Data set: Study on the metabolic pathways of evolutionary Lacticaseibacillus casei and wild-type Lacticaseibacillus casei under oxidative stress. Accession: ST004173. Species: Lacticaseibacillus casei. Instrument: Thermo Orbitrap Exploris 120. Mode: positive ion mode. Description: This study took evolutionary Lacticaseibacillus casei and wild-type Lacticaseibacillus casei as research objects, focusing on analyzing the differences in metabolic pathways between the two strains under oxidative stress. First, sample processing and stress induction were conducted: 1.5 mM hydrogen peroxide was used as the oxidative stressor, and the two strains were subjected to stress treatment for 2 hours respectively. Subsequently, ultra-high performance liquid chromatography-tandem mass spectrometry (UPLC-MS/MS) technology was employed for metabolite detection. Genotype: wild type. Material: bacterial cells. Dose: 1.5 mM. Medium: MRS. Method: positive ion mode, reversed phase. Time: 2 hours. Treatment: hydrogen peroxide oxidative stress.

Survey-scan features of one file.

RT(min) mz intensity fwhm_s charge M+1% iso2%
5.35 460.269 2.0e7 3 1 29 5
5.48 111.020 6.2e7 6 - - -
5.59 111.020 5.8e7 3 - - -
5.59 200.201 2.1e7 2 1 14 -
5.60 540.426 1.7e7 2 1 36 8
5.65 429.373 2.4e7 43 - - -
5.65 430.379 1.5e7 44 - - -
5.77 279.232 1.7e7 4 1 18 2
5.78 446.275 2.9e7 2 1 25 4
5.78 451.230 1.9e7 2 1 24 4
5.78 474.306 1.7e7 2 1 22 5
6.03 279.159 2.0e8 2 1 17 2
6.03 149.023 5.3e7 2 1 8 -
6.03 205.086 3.7e7 2 1 14 1
6.06 111.020 3.3e7 3 - - -
6.15 283.263 8.4e7 2 1 20 2
6.21 111.020 3.8e7 10 - - -
6.35 111.020 4.5e7 8 - - -
6.35 340.285 4.7e7 2 1 22 3
6.35 100.076 2.2e7 165 - - -
6.38 111.020 4.6e7 2 - - -
6.40 383.367 1.9e7 19 - - -
6.42 280.263 2.0e7 2 1 21 -
6.69 397.383 3.1e7 28 1 32 -
6.69 413.378 1.8e7 30 1 31 -
6.70 590.457 1.7e7 59 - - -
6.77 256.263 3.4e7 3 1 18 2
6.88 574.387 2.0e7 3 2 59 -
6.89 552.374 2.2e7 3 2 58 -
6.90 554.852 1.5e7 3 2 66 -
6.92 282.279 1.0e8 3 1 20 2
6.95 954.636 2.8e7 3 1 51 16
6.95 959.592 1.6e7 3 1 55 17
6.97 910.610 3.4e7 3 1 53 17
6.97 915.565 2.1e7 3 1 54 17
6.98 866.583 3.6e7 3 1 50 15
6.98 871.539 2.6e7 3 1 49 16
7.00 822.557 2.9e7 3 1 48 15
7.00 827.513 2.7e7 3 1 47 14
7.01 317.233 9.9e7 3 1 19 5
7.01 358.259 7.0e7 3 1 24 6
7.01 335.243 5.3e7 3 1 20 6
7.01 778.531 2.0e7 3 1 46 13
7.01 345.228 1.7e7 3 1 23 6
7.02 783.487 2.4e7 3 1 44 13
7.03 958.668 2.3e7 3 1 49 17
7.03 739.461 1.7e7 3 1 37 13
7.05 919.597 1.8e7 3 1 52 15
7.05 914.641 3.7e7 3 1 51 16
7.07 870.615 5.1e7 3 1 49 15
7.08 875.570 2.4e7 3 1 48 16
7.10 831.544 3.3e7 3 1 44 15
7.10 826.589 6.2e7 3 1 46 13
7.12 782.563 6.2e7 3 1 46 12
7.12 787.518 3.4e7 3 1 45 14
7.14 738.537 6.0e7 3 1 43 12
7.14 743.492 3.5e7 3 1 42 12
7.16 545.345 1.7e7 4 1 38 -
7.17 694.510 4.5e7 3 1 41 10
7.17 699.466 2.6e7 3 1 41 10
7.17 501.319 2.2e7 4 1 32 5
7.17 457.292 1.7e7 4 1 28 6
7.19 650.484 2.7e7 3 1 38 9
7.19 655.439 1.7e7 3 1 38 10
7.21 429.373 8.9e7 17 - - -
7.21 430.379 8.5e7 16 1 27 -
7.22 447.383 1.7e7 17 - - -
7.23 90.507 1.6e7 13 - - -
7.27 118.086 1.6e7 17 1 6 -
7.28 90.507 3.8e7 3 - - -
7.30 90.507 5.9e7 1 - - -
7.32 90.507 1.5e8 1 - - -
7.32 91.505 5.7e7 2 - - -
7.34 111.519 6.8e7 4 - - -
7.35 112.018 3.6e8 4 - - -
7.35 131.534 8.8e7 4 - - -
7.35 91.505 8.3e7 3 - - -
7.35 111.522 7.7e7 4 - - -
7.35 99.512 5.4e7 4 - - -
7.35 91.006 2.7e7 3 - - -
7.35 100.510 2.2e7 4 - - -
7.35 111.020 9.3e8 4 1 1 6
7.35 90.507 2.2e8 2 - - -
7.35 81.521 1.7e8 2 - - -
7.35 184.986 1.3e8 3 1 6 40
7.35 207.018 4.3e7 4 1 7 38
7.35 132.531 3.3e7 4 - - -
7.35 139.988 3.3e7 4 1 5 47
7.35 112.520 2.7e7 4 - - -
7.35 89.008 2.1e7 2 - - -
7.35 165.991 1.7e7 4 1 6 41
7.35 109.522 1.9e7 4 - - -
7.35 122.547 1.5e7 1 - - -
7.36 167.013 1.9e7 3 1 8 -
7.36 89.008 1.9e7 1 - - -
7.37 81.521 1.9e8 3 - - -
7.37 102.034 1.7e8 3 - - -
7.37 90.526 3.1e7 3 - - -
7.37 102.536 1.7e7 3 - - -
7.37 122.547 1.7e7 2 - - -
7.38 91.505 4.5e7 2 - - -
7.38 113.017 3.8e7 3 - - -
7.46 100.076 1.7e7 5 - - -
7.47 81.521 2.2e7 2 - - -
7.58 111.020 3.1e7 12 - - -
7.80 100.076 1.5e7 12 - - -
7.88 89.507 1.6e7 3 - - -
7.93 89.507 1.9e7 4 - - -
